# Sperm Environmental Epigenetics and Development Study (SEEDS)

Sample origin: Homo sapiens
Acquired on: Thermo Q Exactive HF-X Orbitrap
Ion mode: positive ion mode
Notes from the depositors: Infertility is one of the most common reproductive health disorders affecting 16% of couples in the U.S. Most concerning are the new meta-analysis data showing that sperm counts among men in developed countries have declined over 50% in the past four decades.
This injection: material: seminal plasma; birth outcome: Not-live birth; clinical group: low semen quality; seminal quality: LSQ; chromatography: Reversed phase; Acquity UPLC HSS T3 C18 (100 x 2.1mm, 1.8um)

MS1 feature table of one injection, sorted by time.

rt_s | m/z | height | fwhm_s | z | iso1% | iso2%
161 | 206.1176 | 1.5e6 | 5 | - | - | -
161 | 269.1608 | 8.4e5 | 6 | - | - | -
161 | 123.0806 | 7.2e5 | 41 | - | - | -
161 | 139.0183 | 7.0e5 | 80 | - | - | -
162 | 365.6594 | 8.2e6 | 5 | 2 | 29 | -
162 | 335.1701 | 2.0e6 | 7 | - | - | -
162 | 453.9583 | 1.4e6 | 4 | - | - | -
165 | 346.4338 | 1.3e7 | 5 | 2 | 21 | -
165 | 346.6845 | 8.4e6 | 5 | - | - | -
165 | 120.9810 | 8.1e6 | 8 | - | - | -
165 | 461.5763 | 4.9e6 | 5 | - | - | -
165 | 249.0540 | 2.9e6 | 5 | - | - | -
165 | 184.0606 | 2.3e6 | 4 | - | - | -
165 | 451.7328 | 1.6e6 | 12 | - | - | -
165 | 161.0122 | 1.5e6 | 13 | - | - | -
165 | 228.1231 | 1.2e6 | 10 | - | - | -
166 | 361.1717 | 1.3e7 | 5 | - | - | -
166 | 246.1337 | 5.0e6 | 9 | 1 | 12 | -
166 | 153.0604 | 4.7e6 | 7 | - | - | -
166 | 386.6771 | 2.4e6 | 5 | - | - | -
166 | 153.0539 | 1.5e6 | 7 | - | - | -
166 | 153.0408 | 1.5e6 | 5 | - | - | -
166 | 133.0609 | 1.0e6 | 5 | - | - | -
166 | 200.1282 | 1.0e6 | 9 | - | - | -
167 | 163.9767 | 1.6e7 | 40 | - | - | -
167 | 264.1441 | 9.1e6 | 10 | - | - | -
167 | 300.6474 | 1.8e6 | 6 | - | - | -
167 | 142.1228 | 1.5e6 | 8 | - | - | -
167 | 121.0077 | 7.0e5 | 80 | - | - | -
169 | 185.6626 | 5.3e6 | 8 | - | - | -
169 | 188.1283 | 4.0e6 | 5 | - | - | -
169 | 370.3177 | 2.3e6 | 6 | - | - | -
169 | 504.7282 | 1.6e6 | 8 | - | - | -
170 | 406.9592 | 1.8e7 | 4 | 2 | 38 | -
170 | 407.2100 | 1.5e7 | 5 | - | - | -
170 | 304.1503 | 7.3e6 | 4 | - | - | -
170 | 542.2771 | 5.8e6 | 4 | 3 | 89 | -
170 | 366.6799 | 2.2e6 | 10 | 2 | 24 | -
170 | 106.0499 | 1.9e6 | 12 | - | - | -
170 | 187.1079 | 1.8e6 | 6 | - | - | -
170 | 293.6395 | 1.6e6 | 13 | 2 | 32 | -
170 | 236.6182 | 8.7e5 | 5 | - | - | -
171 | 115.0391 | 8.1e6 | 5 | - | - | -
171 | 260.1493 | 2.7e6 | 5 | - | - | -
171 | 204.1232 | 1.5e6 | 10 | - | - | -
171 | 292.1283 | 1.1e6 | 8 | - | - | -
171 | 476.7094 | 9.8e5 | 13 | - | - | -
172 | 120.9810 | 7.3e6 | 4 | - | - | -
172 | 144.0657 | 3.2e6 | 7 | - | - | -
172 | 410.1933 | 1.6e6 | 7 | - | - | -
172 | 410.4441 | 1.3e6 | 7 | - | - | -
172 | 146.0530 | 1.2e6 | 7 | - | - | -
173 | 116.9860 | 1.6e7 | 30 | - | - | -
173 | 102.1278 | 1.3e6 | 31 | - | - | -
173 | 129.0548 | 9.4e5 | 62 | - | - | -
175 | 118.1227 | 1.6e7 | 40 | - | - | -
175 | 132.9584 | 1.5e7 | 61 | - | - | -
175 | 150.9690 | 1.4e7 | 24 | - | - | -
175 | 104.9635 | 4.6e6 | 73 | - | - | -
175 | 161.0122 | 1.7e6 | 11 | - | - | -
175 | 120.0800 | 1.3e6 | 6 | - | - | -
175 | 153.0072 | 6.7e5 | 41 | - | - | -
176 | 106.0496 | 2.0e6 | 7 | - | - | -
176 | 111.0234 | 1.3e6 | 82 | - | - | -
176 | 154.9649 | 6.8e5 | 71 | - | - | -
178 | 375.1146 | 2.5e7 | 4 | - | - | -
178 | 279.0951 | 5.9e6 | 7 | - | - | -
178 | 128.0456 | 2.3e6 | 5 | - | - | -
178 | 95.0492 | 1.9e6 | 7 | - | - | -
178 | 127.1231 | 8.7e5 | 209 | - | - | -
178 | 93.0700 | 8.4e5 | 8 | - | - | -
178 | 291.1549 | 6.9e5 | 32 | - | - | -
179 | 378.1752 | 1.9e7 | 7 | 2 | 30 | -
179 | 473.2346 | 7.1e6 | 5 | - | - | -
179 | 295.7802 | 5.5e6 | 4 | - | - | -
179 | 847.3804 | 4.8e6 | 4 | - | - | -
179 | 472.2293 | 4.7e6 | 10 | - | - | -
179 | 443.1668 | 2.7e6 | 8 | - | - | -
179 | 357.6688 | 9.5e5 | 7 | - | - | -
180 | 435.1845 | 3.6e6 | 4 | - | - | -
180 | 301.1043 | 2.6e6 | 4 | - | - | -
180 | 513.2473 | 1.3e6 | 5 | - | - | -
182 | 163.9767 | 1.7e7 | 13 | 1 | 4 | -
182 | 311.1237 | 1.1e7 | 4 | - | - | -
182 | 293.1131 | 5.0e6 | 4 | - | - | -
182 | 332.1820 | 2.5e6 | 7 | - | - | -
182 | 106.0500 | 1.7e6 | 85 | - | - | -
182 | 512.9967 | 1.2e6 | 5 | - | - | -
182 | 483.7267 | 1.1e6 | 8 | - | - | -
182 | 187.0578 | 8.4e5 | 5 | - | - | -
183 | 116.9859 | 1.6e7 | 5 | - | - | -
183 | 188.1282 | 5.3e6 | 5 | - | - | -
183 | 142.1228 | 1.6e6 | 4 | - | - | -
183 | 152.9694 | 1.5e6 | 80 | - | - | -
183 | 321.1537 | 1.3e6 | 8 | - | - | -
183 | 323.1812 | 9.9e5 | 8 | - | - | -
184 | 132.9583 | 1.6e7 | 10 | - | - | -
184 | 187.1077 | 9.8e6 | 4 | - | - | -
184 | 308.1339 | 5.9e6 | 11 | 1 | 11 | 45
184 | 328.1388 | 4.2e6 | 6 | - | - | -
184 | 153.1275 | 3.8e6 | 339 | - | - | -
184 | 505.2199 | 3.0e6 | 10 | 2 | 45 | -
184 | 137.0459 | 2.7e6 | 7 | - | - | -
184 | 187.0082 | 1.4e6 | 83 | - | - | -
184 | 142.0864 | 1.2e6 | 5 | - | - | -
184 | 456.2077 | 1.2e6 | 11 | - | - | -
184 | 101.0598 | 7.4e5 | 19 | - | - | -
184 | 152.0707 | 7.2e5 | 34 | - | - | -
184 | 100.1121 | 6.8e5 | 78 | - | - | -
184 | 125.0711 | 6.7e5 | 18 | - | - | -
184 | 290.1233 | 6.7e5 | 11 | - | - | -
184 | 240.0841 | 6.4e5 | 7 | - | - | -
186 | 472.7333 | 2.2e7 | 4 | - | - | -
186 | 472.4832 | 2.2e7 | 4 | 2 | 48 | -
186 | 378.1878 | 2.1e7 | 4 | - | - | -
186 | 378.3884 | 1.9e7 | 7 | - | - | -
186 | 378.5889 | 1.0e7 | 7 | - | - | -
186 | 185.6626 | 3.5e6 | 10 | - | - | -
186 | 629.9763 | 3.1e6 | 4 | - | - | -
186 | 149.0027 | 1.6e6 | 196 | - | - | -
186 | 447.7160 | 7.3e5 | 7 | - | - | -
187 | 426.1970 | 5.2e6 | 10 | 1 | 17 | -
187 | 271.1400 | 3.8e6 | 4 | - | - | -
187 | 408.1864 | 1.1e6 | 14 | - | - | -
187 | 432.1726 | 6.8e5 | 7 | - | - | -
187 | 153.0340 | 6.6e5 | 47 | - | - | -
189 | 204.1231 | 4.9e6 | 6 | - | - | -
189 | 158.1177 | 1.6e6 | 7 | - | - | -
190 | 334.6773 | 2.2e7 | 4 | - | - | -
190 | 191.0735 | 3.2e6 | 4 | - | - | -
191 | 249.0765 | 2.5e7 | 6 | 1 | 7 | -
191 | 173.0785 | 1.6e7 | 6 | - | - | -
191 | 589.2945 | 1.4e7 | 4 | - | - | -
191 | 300.6474 | 9.3e6 | 7 | 2 | 31 | -
191 | 174.1490 | 2.3e6 | 6 | - | - | -
191 | 250.0760 | 1.0e6 | 6 | - | - | -
191 | 138.0550 | 9.2e5 | 7 | - | - | -
191 | 168.9805 | 9.1e5 | 40 | - | - | -
191 | 168.0080 | 7.9e5 | 29 | - | - | -
193 | 163.9767 | 1.9e7 | 16 | 1 | 2 | -
193 | 211.1441 | 2.1e6 | 4 | - | - | -
193 | 161.0122 | 1.7e6 | 16 | - | - | -
193 | 200.1282 | 1.5e6 | 7 | - | - | -
193 | 205.9878 | 1.2e6 | 49 | - | - | -
193 | 600.2881 | 7.8e5 | 6 | - | - | -
193 | 602.2661 | 6.8e5 | 18 | - | - | -
193 | 151.0053 | 6.4e5 | 27 | - | - | -
194 | 281.4803 | 2.5e7 | 4 | - | - | -
194 | 121.0842 | 7.9e6 | 4 | - | - | -
194 | 196.0030 | 4.2e6 | 37 | - | - | -
194 | 181.9873 | 3.4e6 | 70 | - | - | -
194 | 149.9975 | 8.6e5 | 27 | - | - | -
194 | 119.0191 | 8.6e5 | 64 | - | - | -
194 | 175.0257 | 7.3e5 | 26 | - | - | -
196 | 116.9860 | 1.9e7 | 15 | - | - | -
196 | 164.9846 | 1.8e7 | 43 | - | - | -
196 | 437.7144 | 1.4e7 | 6 | - | - | -
196 | 437.9651 | 1.2e7 | 6 | - | - | -
196 | 134.9966 | 1.1e7 | 52 | - | - | -
196 | 84.9598 | 9.2e6 | 84 | - | - | -
196 | 149.0123 | 8.1e6 | 29 | - | - | -
196 | 159.0133 | 4.8e6 | 81 | - | - | -
196 | 140.0683 | 3.5e6 | 15 | - | - | -
196 | 583.6185 | 2.8e6 | 4 | - | - | -
196 | 83.0216 | 1.3e6 | 44 | - | - | -
196 | 246.0947 | 7.9e5 | 25 | - | - | -
196 | 172.0326 | 7.8e5 | 30 | - | - | -
196 | 90.9767 | 7.7e5 | 73 | - | - | -
197 | 139.0731 | 1.8e6 | 26 | - | - | -
197 | 122.0966 | 8.3e5 | 26 | - | - | -
198 | 195.1234 | 2.1e7 | 4 | - | - | -
198 | 389.2394 | 2.4e6 | 4 | - | - | -
198 | 497.9911 | 1.6e6 | 4 | - | - | -
198 | 310.1759 | 1.4e6 | 13 | - | - | -
198 | 174.0288 | 9.1e5 | 26 | - | - | -
199 | 424.1910 | 1.1e7 | 7 | - | - | -
199 | 277.1456 | 1.1e7 | 4 | - | - | -
199 | 103.0535 | 4.5e6 | 5 | - | - | -
201 | 239.0681 | 3.5e6 | 3 | - | - | -
201 | 80.0495 | 7.0e5 | 87 | - | - | -
202 | 331.1649 | 1.8e7 | 6 | - | - | -
202 | 93.0699 | 1.5e7 | 6 | - | - | -
202 | 94.0414 | 1.4e7 | 6 | - | - | -
202 | 135.0805 | 1.2e7 | 3 | - | - | -
202 | 109.0649 | 1.2e7 | 3 | - | - | -
202 | 119.0730 | 1.1e7 | 5 | - | - | -
202 | 79.0542 | 1.1e7 | 3 | - | - | -
202 | 121.0648 | 1.1e7 | 4 | - | - | -
202 | 105.0699 | 9.3e6 | 3 | - | - | -
202 | 132.0525 | 9.1e6 | 3 | - | - | -
202 | 118.0652 | 7.4e6 | 3 | - | - | -
202 | 163.0756 | 4.1e6 | 3 | - | - | -
202 | 148.0758 | 3.8e6 | 5 | - | - | -
202 | 103.0561 | 3.3e6 | 3 | - | - | -
202 | 250.0385 | 3.2e6 | 5 | - | - | -
202 | 103.0487 | 1.4e6 | 3 | - | - | -
202 | 204.0421 | 1.3e6 | 5 | - | - | -
202 | 78.0420 | 1.2e6 | 6 | - | - | -
203 | 210.0501 | 1.3e7 | 5 | - | - | -
203 | 527.2391 | 3.6e6 | 7 | - | - | -
203 | 269.1106 | 2.5e6 | 3 | - | - | -
203 | 266.0109 | 2.3e6 | 5 | - | - | -
204 | 138.0551 | 1.5e6 | 20 | - | - | -
205 | 465.2168 | 4.3e6 | 7 | - | - | -
205 | 120.0656 | 1.7e6 | 98 | - | - | -
205 | 324.1533 | 1.3e6 | 18 | - | - | -
207 | 204.1231 | 3.9e6 | 6 | - | - | -
207 | 158.1178 | 1.3e6 | 6 | - | - | -
207 | 136.9532 | 1.2e6 | 30 | - | - | -
208 | 268.1267 | 4.6e6 | 4 | - | - | -
208 | 212.0916 | 2.9e6 | 6 | - | - | -
208 | 187.1078 | 1.1e6 | 10 | - | - | -
208 | 111.0234 | 1.0e6 | 64 | - | - | -
208 | 113.1074 | 8.0e5 | 6 | - | - | -
210 | 100.0756 | 1.7e7 | 6 | - | - | -
210 | 523.4856 | 1.1e7 | 6 | - | - | -
210 | 102.9703 | 7.7e6 | 6 | - | - | -
210 | 523.7364 | 5.6e6 | 4 | - | - | -
210 | 124.0395 | 1.1e6 | 58 | - | - | -
210 | 178.9638 | 1.1e6 | 132 | - | - | -
210 | 153.0070 | 7.5e5 | 13 | - | - | -
210 | 167.9717 | 7.1e5 | 37 | - | - | -
211 | 101.0791 | 7.2e6 | 4 | - | - | -
212 | 116.9860 | 2.1e7 | 13 | - | - | -
212 | 120.9809 | 4.7e6 | 16 | - | - | -
212 | 181.9873 | 3.3e6 | 68 | - | - | -
212 | 140.0683 | 2.6e6 | 8 | - | - | -
212 | 187.0082 | 1.3e6 | 67 | - | - | -
212 | 122.0965 | 1.0e6 | 40 | - | - | -
212 | 99.0441 | 8.4e5 | 58 | - | - | -
214 | 387.1762 | 3.0e6 | 6 | - | - | -
215 | 432.7216 | 2.1e7 | 4 | - | - | -
215 | 862.9327 | 1.4e7 | 4 | 2 | 73 | -
215 | 526.7388 | 1.1e7 | 4 | - | - | -
215 | 187.1442 | 8.4e6 | 4 | - | - | -
215 | 292.1178 | 8.2e6 | 5 | - | - | -
215 | 311.1317 | 3.7e6 | 8 | - | - | -
215 | 411.8546 | 1.8e6 | 5 | - | - | -
215 | 206.1024 | 1.3e6 | 14 | - | - | -
215 | 215.1391 | 1.0e6 | 13 | - | - | -
215 | 119.0191 | 9.2e5 | 61 | - | - | -
215 | 246.1125 | 6.9e5 | 8 | - | - | -
215 | 162.0756 | 6.4e5 | 15 | - | - | -
217 | 276.1804 | 1.4e7 | 6 | - | - | -
217 | 504.2463 | 1.2e7 | 6 | 3 | 71 | -
217 | 472.4828 | 7.9e6 | 6 | - | - | -
217 | 472.7336 | 5.6e6 | 6 | - | - | -
217 | 287.1770 | 4.4e6 | 4 | - | - | -
217 | 352.2001 | 4.1e6 | 6 | - | - | -
217 | 441.7072 | 2.5e6 | 6 | - | - | -
217 | 312.1553 | 1.5e6 | 4 | - | - | -
218 | 173.0807 | 1.2e7 | 7 | - | - | -
218 | 260.1492 | 2.5e6 | 10 | - | - | -
218 | 502.9053 | 1.8e6 | 4 | - | - | -
219 | 149.0123 | 1.1e7 | 20 | - | - | -
219 | 260.1604 | 5.3e6 | 4 | - | - | -
219 | 278.1597 | 3.7e6 | 10 | 1 | 13 | -
219 | 346.2048 | 2.2e6 | 7 | - | - | -
219 | 161.0122 | 1.8e6 | 33 | - | - | -
219 | 191.9720 | 1.5e6 | 114 | - | - | -
219 | 377.4308 | 1.2e6 | 5 | - | - | -
219 | 88.0394 | 8.1e5 | 108 | - | - | -
219 | 121.0077 | 7.0e5 | 107 | - | - | -
219 | 241.9539 | 6.5e5 | 54 | - | - | -
221 | 298.1285 | 6.7e6 | 6 | - | - | -
221 | 280.1179 | 1.7e6 | 7 | - | - | -
221 | 133.0345 | 1.4e6 | 51 | - | - | -
221 | 153.0069 | 7.5e5 | 14 | - | - | -
222 | 122.0578 | 2.3e7 | 4 | - | - | -
222 | 134.9966 | 1.2e7 | 93 | - | - | -
222 | 569.5842 | 2.0e6 | 4 | - | - | -
222 | 98.9842 | 1.9e6 | 40 | - | - | -
222 | 471.0104 | 9.6e5 | 5 | - | - | -
222 | 232.0969 | 6.5e5 | 5 | - | - | -
224 | 207.1128 | 2.3e7 | 4 | - | - | -
224 | 483.2182 | 2.2e7 | 7 | - | - | -
224 | 482.9677 | 2.2e7 | 5 | 2 | 58 | -
224 | 155.0315 | 5.5e6 | 5 | - | - | -
224 | 144.0809 | 2.4e6 | 5 | - | - | -
224 | 133.0496 | 1.2e6 | 5 | - | - | -
224 | 127.0503 | 9.7e5 | 8 | - | - | -
224 | 129.0547 | 8.7e5 | 25 | - | - | -
224 | 97.0397 | 6.4e5 | 125 | - | - | -
225 | 173.0809 | 1.6e7 | 4 | - | - | -
225 | 233.1519 | 6.0e6 | 5 | - | - | -
225 | 144.1020 | 5.6e6 | 5 | - | - | -
225 | 461.2284 | 3.8e6 | 4 | - | - | -
225 | 100.1121 | 1.2e6 | 26 | - | - | -
225 | 87.0441 | 7.6e5 | 37 | - | - | -
226 | 655.9747 | 1.0e7 | 5 | 3 | 109 | -
226 | 492.9845 | 7.8e6 | 5 | - | - | -
226 | 394.1880 | 6.6e6 | 5 | - | - | -
226 | 393.9873 | 5.9e6 | 5 | - | - | -
226 | 584.5974 | 5.1e6 | 5 | 3 | 88 | -
226 | 532.7462 | 3.0e6 | 5 | - | - | -
226 | 532.9969 | 2.9e6 | 5 | - | - | -
226 | 300.1535 | 1.9e6 | 8 | - | - | -
226 | 347.2126 | 1.7e6 | 5 | - | - | -
226 | 187.1442 | 1.1e6 | 9 | - | - | -
226 | 438.6994 | 1.1e6 | 7 | - | - | -
228 | 310.1284 | 2.3e7 | 9 | - | - | -
228 | 136.0758 | 1.9e7 | 5 | - | - | -
228 | 182.0813 | 1.7e7 | 5 | 1 | 8 | -
228 | 123.0442 | 1.1e7 | 5 | - | - | -
228 | 165.0547 | 9.1e6 | 5 | - | - | -
228 | 91.0543 | 5.5e6 | 5 | - | - | -
228 | 333.1056 | 4.5e6 | 7 | - | - | -
228 | 120.9809 | 3.9e6 | 5 | - | - | -
228 | 95.0492 | 3.2e6 | 7 | - | - | -
228 | 297.4944 | 3.0e6 | 7 | - | - | -
228 | 176.9846 | 1.2e6 | 56 | - | - | -
228 | 137.0599 | 1.1e6 | 8 | - | - | -
228 | 264.1229 | 1.1e6 | 16 | - | - | -
228 | 175.9885 | 1.0e6 | 165 | - | - | -
228 | 409.1921 | 9.2e5 | 11 | - | - | -
229 | 191.0735 | 1.6e7 | 5 | - | - | -
229 | 486.7224 | 1.1e7 | 5 | - | - | -
229 | 486.4716 | 1.1e7 | 8 | 2 | 60 | -
229 | 648.6276 | 4.9e6 | 5 | - | - | -
229 | 205.0891 | 4.3e6 | 4 | - | - | -
229 | 250.0761 | 2.7e6 | 5 | 1 | 28 | -
229 | 487.2233 | 2.1e6 | 8 | - | - | -
229 | 648.9616 | 2.0e6 | 7 | - | - | -
229 | 263.0921 | 1.8e6 | 5 | - | - | -
229 | 159.0473 | 1.4e6 | 4 | - | - | -
230 | 317.6941 | 2.6e7 | 5 | - | - | -
230 | 426.2030 | 4.7e6 | 8 | - | - | -
230 | 471.2254 | 1.8e6 | 5 | - | - | -
230 | 154.0500 | 1.5e6 | 5 | - | - | -
232 | 470.4747 | 1.3e7 | 5 | 2 | 54 | -
232 | 470.7255 | 1.2e7 | 5 | - | - | -
232 | 626.9641 | 3.6e6 | 7 | 3 | 112 | -
232 | 376.7817 | 2.7e6 | 5 | - | - | -
232 | 376.5811 | 2.1e6 | 7 | - | - | -
232 | 471.2324 | 1.9e6 | 5 | 3 | 101 | -
232 | 555.5867 | 1.8e6 | 5 | 3 | 70 | -
232 | 492.7258 | 1.4e6 | 5 | - | - | -
232 | 376.9819 | 1.4e6 | 5 | - | - | -
233 | 479.7396 | 4.1e6 | 7 | - | - | -
233 | 153.0064 | 7.3e5 | 35 | - | - | -
234 | 824.9485 | 1.9e7 | 4 | - | - | -
234 | 298.1284 | 8.3e6 | 7 | 1 | 14 | -
234 | 426.4556 | 7.1e6 | 5 | - | - | -
234 | 84.0444 | 4.9e6 | 514 | - | - | -
234 | 182.0813 | 4.0e6 | 70 | - | - | -
234 | 280.1179 | 3.3e6 | 7 | - | - | -
234 | 346.2047 | 2.1e6 | 5 | - | - | -
234 | 422.2497 | 2.0e6 | 12 | - | - | -
236 | 453.7414 | 2.6e7 | 5 | - | - | -
236 | 453.4906 | 2.4e7 | 5 | 2 | 51 | -
236 | 400.1966 | 1.7e7 | 5 | 3 | 69 | -
236 | 532.9258 | 8.5e6 | 5 | 3 | 76 | -
236 | 300.3992 | 7.3e6 | 5 | - | - | -
236 | 201.1235 | 5.5e6 | 4 | - | - | -
236 | 300.6500 | 4.9e6 | 5 | - | - | -
236 | 454.2428 | 4.3e6 | 5 | - | - | -
236 | 604.3189 | 3.8e6 | 5 | 3 | 85 | -
236 | 278.1598 | 3.8e6 | 8 | - | - | -
236 | 260.1492 | 3.3e6 | 10 | - | - | -
236 | 203.1027 | 1.5e6 | 7 | - | - | -
236 | 141.0523 | 1.4e6 | 4 | - | - | -
236 | 129.1023 | 1.4e6 | 8 | - | - | -
236 | 799.3866 | 1.1e6 | 4 | - | - | -
236 | 101.0598 | 6.8e5 | 51 | - | - | -
237 | 326.6736 | 1.1e7 | 8 | 2 | 29 | -
237 | 358.1654 | 3.4e6 | 7 | - | - | -
237 | 155.0680 | 1.9e6 | 9 | - | - | -
237 | 268.6500 | 1.7e6 | 17 | - | - | -
237 | 317.6683 | 1.1e6 | 7 | - | - | -
238 | 164.9846 | 2.4e7 | 37 | - | - | -
238 | 318.7020 | 1.6e7 | 4 | 2 | 33 | -
238 | 244.0793 | 4.7e6 | 14 | - | - | -
238 | 161.0122 | 1.7e6 | 11 | - | - | -
238 | 154.0840 | 8.1e5 | 47 | - | - | -
240 | 163.9767 | 1.9e7 | 62 | - | - | -
240 | 355.5158 | 1.9e7 | 6 | 3 | 54 | -
240 | 118.1227 | 1.6e7 | 106 | - | - | -
240 | 140.0683 | 3.4e6 | 15 | - | - | -
240 | 448.9539 | 3.0e6 | 6 | - | - | -
240 | 473.1769 | 1.3e6 | 10 | - | - | -
240 | 83.0216 | 1.1e6 | 29 | - | - | -
240 | 445.9881 | 8.4e5 | 6 | - | - | -
241 | 149.0123 | 1.5e7 | 26 | - | - | -
241 | 162.9915 | 2.4e6 | 220 | - | - | -
241 | 347.2128 | 1.6e6 | 7 | - | - | -
242 | 408.2223 | 1.7e7 | 6 | 3 | 59 | -
242 | 152.0707 | 7.7e5 | 249 | - | - | -
244 | 398.2220 | 6.6e6 | 4 | - | - | -
244 | 288.8188 | 3.3e6 | 6 | - | - | -
244 | 432.7248 | 2.5e6 | 6 | - | - | -
244 | 185.1035 | 1.4e6 | 9 | - | - | -
244 | 282.8154 | 1.2e6 | 6 | - | - | -
244 | 138.0550 | 9.1e5 | 39 | - | - | -
244 | 158.0813 | 7.2e5 | 9 | - | - | -
244 | 103.9782 | 6.4e5 | 39 | - | - | -
245 | 317.6941 | 2.4e7 | 6 | - | - | -
245 | 584.9800 | 2.2e7 | 4 | 3 | 67 | -
245 | 439.7386 | 1.9e7 | 4 | - | - | -
245 | 268.2145 | 1.3e7 | 4 | - | - | -
245 | 741.8637 | 4.8e6 | 4 | 2 | 56 | -
